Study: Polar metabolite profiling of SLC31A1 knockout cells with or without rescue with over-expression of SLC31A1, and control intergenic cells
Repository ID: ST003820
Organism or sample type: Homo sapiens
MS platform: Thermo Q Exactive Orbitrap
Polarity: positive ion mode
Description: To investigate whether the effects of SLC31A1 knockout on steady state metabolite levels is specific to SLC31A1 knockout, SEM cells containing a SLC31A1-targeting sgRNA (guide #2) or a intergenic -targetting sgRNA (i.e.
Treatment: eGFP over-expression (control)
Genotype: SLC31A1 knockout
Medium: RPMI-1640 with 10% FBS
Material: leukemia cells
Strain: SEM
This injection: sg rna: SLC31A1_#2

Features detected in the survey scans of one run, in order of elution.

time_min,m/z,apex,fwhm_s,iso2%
2.03,88.076,1.4e6,113,-
2.03,170.110,1.4e6,10,-
2.03,123.080,1.4e6,14,-
2.03,324.165,1.3e6,6,-
2.03,330.152,1.3e6,11,-
2.03,220.133,1.2e6,6,-
2.03,228.134,1.2e6,11,-
2.03,475.225,1.1e6,17,-
2.03,214.180,1.1e6,27,-
2.03,286.201,1.1e6,8,-
2.03,141.102,1.1e6,16,-
2.03,273.119,1.0e6,10,-
2.03,155.081,9.9e5,10,-
2.03,413.175,9.0e5,6,-
2.03,241.169,8.4e5,11,-
2.03,254.088,8.4e5,11,-
2.03,560.328,8.3e5,6,-
2.03,243.145,8.2e5,14,-
2.03,436.252,8.2e5,8,-
2.03,442.216,7.6e5,13,-
2.03,324.141,7.0e5,8,-
2.03,469.190,5.9e5,10,-
2.03,516.301,5.7e5,6,-
2.03,155.106,4.6e5,11,-
2.05,438.267,2.6e6,11,-
2.05,250.063,2.4e6,10,-
2.05,367.147,2.1e6,16,-
2.05,264.217,2.1e6,11,-
2.05,237.169,2.1e6,8,-
2.05,415.191,1.8e6,10,-
2.05,379.193,1.7e6,13,-
2.05,256.126,1.6e6,8,-
2.05,465.242,1.6e6,11,-
2.05,517.248,1.4e6,16,-
2.05,347.167,1.4e6,14,-
2.05,345.152,1.3e6,11,-
2.05,381.209,1.2e6,11,-
2.05,223.118,1.1e6,8,-
2.05,403.191,1.1e6,6,-
2.05,232.129,9.2e5,6,-
